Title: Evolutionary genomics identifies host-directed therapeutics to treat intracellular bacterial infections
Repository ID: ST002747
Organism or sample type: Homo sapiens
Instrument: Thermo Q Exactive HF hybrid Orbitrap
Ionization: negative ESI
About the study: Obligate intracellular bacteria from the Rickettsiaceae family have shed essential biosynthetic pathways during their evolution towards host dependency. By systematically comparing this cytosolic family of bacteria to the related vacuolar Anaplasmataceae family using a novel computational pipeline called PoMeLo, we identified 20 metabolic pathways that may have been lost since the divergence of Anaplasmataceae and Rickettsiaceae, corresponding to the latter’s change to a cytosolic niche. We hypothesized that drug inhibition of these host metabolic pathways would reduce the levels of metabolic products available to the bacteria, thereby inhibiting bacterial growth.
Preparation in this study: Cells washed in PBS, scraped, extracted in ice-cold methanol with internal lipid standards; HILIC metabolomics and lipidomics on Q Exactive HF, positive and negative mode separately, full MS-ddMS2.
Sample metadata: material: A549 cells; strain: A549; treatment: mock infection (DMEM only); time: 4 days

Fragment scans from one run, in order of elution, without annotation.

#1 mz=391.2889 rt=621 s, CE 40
15-100%: [59.013]

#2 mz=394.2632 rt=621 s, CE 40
15-100%: [61.987, 59.013, 309.174, 301.797, 312.173, 281.286]
0-15%: [158.144, 307.230, 58.915, 54.952, 59.956]

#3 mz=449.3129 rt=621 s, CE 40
15-100%: [301.784, 410.557, 197.708, 267.964]

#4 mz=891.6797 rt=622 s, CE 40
15-100%: [699.561, 741.607, 831.656, 301.797, 157.852, 95.021]

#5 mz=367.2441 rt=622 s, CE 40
15-100%: [301.811, 202.987, 282.330, 233.773, 90.053, 75.940, 61.987]

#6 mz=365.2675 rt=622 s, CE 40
15-100%: [283.264, 59.013, 365.268]
0-15%: [301.790, 297.153, 107.110, 61.987, 113.897, 133.823, 104.910, 94.071, 52.990]

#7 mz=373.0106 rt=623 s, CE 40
15-100%: [59.013, 127.000, 141.016, 301.792, 61.987, 188.772]

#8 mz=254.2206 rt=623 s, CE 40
15-100%: [254.221]
0-15%: [186.113, 208.096, 177.083]

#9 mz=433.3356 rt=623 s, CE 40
15-100%: [59.013]
0-15%: [301.772, 301.807, 415.494, 138.029, 108.889, 142.907]

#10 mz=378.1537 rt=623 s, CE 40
15-100%: [61.987, 378.153, 221.155, 236.106, 220.146, 293.177, 301.782, 360.145]
0-15%: [85.072, 326.738, 80.037, 329.319, 149.896, 110.915]

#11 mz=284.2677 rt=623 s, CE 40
15-100%: [284.268]
0-15%: [212.960, 61.987, 90.998]

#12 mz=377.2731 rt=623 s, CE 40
15-100%: [301.801, 309.175, 187.186, 336.061, 303.254]

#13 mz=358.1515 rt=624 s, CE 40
15-100%: [59.013, 184.043, 301.775, 301.810, 298.130, 60.974, 257.717]
0-15%: [176.055, 224.034, 135.161]

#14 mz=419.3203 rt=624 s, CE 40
15-100%: [59.013, 301.781, 255.235, 303.875, 258.910, 68.948]

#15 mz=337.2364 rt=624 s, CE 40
15-100%: [255.233, 59.013]
0-15%: [96.959, 337.240, 301.802, 301.767]

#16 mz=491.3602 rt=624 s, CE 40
15-100%: [301.796, 441.055, 391.231, 153.853]

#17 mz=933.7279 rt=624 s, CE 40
15-100%: [741.610, 873.715, 301.792]
0-15%: [271.843, 396.720, 163.014, 476.970]

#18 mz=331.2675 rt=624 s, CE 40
15-100%: [331.267, 313.257]
0-15%: [295.248, 59.013, 301.775, 76.969, 167.032, 219.035, 252.741, 301.808, 129.874, 126.999, 169.052]

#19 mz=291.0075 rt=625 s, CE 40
15-100%: [59.013, 127.000, 61.987, 141.016, 79.956]

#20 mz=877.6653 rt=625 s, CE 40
15-100%: [699.563, 831.653, 741.614, 680.583, 85.101, 695.443, 103.003]

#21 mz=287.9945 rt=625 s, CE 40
15-100%: [59.013]
0-15%: [227.974, 140.589, 52.717, 57.481, 218.945, 116.552]

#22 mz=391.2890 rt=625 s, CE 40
15-100%: [59.013]

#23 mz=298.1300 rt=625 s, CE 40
15-100%: [184.043, 60.974, 166.033]
0-15%: [183.011, 184.015, 245.021, 91.864, 68.999]

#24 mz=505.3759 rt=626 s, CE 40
15-100%: [59.013]
0-15%: [445.353]

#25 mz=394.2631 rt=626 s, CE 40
15-100%: [61.987, 312.173, 301.801, 309.172, 59.013, 326.185, 96.959, 84.882, 116.089, 118.888]

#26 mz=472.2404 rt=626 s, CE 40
15-100%: [61.987, 226.590]
0-15%: [156.500, 428.700, 131.895, 167.410]

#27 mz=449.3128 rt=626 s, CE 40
15-100%: [301.805, 225.235, 61.319, 55.213, 56.283, 107.453, 117.360, 231.261, 319.611, 66.855, 55.516]

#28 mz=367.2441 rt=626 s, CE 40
15-100%: [61.987, 202.988, 312.699, 205.854, 303.032, 165.001, 284.909]

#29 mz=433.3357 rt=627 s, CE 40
15-100%: [59.013, 301.801]
0-15%: [333.774, 283.266, 129.853, 206.061, 72.899, 238.182]

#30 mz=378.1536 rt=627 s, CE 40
15-100%: [61.987, 378.153, 221.154, 236.105, 220.147, 293.177]
0-15%: [301.785, 192.114, 275.164, 223.798, 59.084, 105.121]
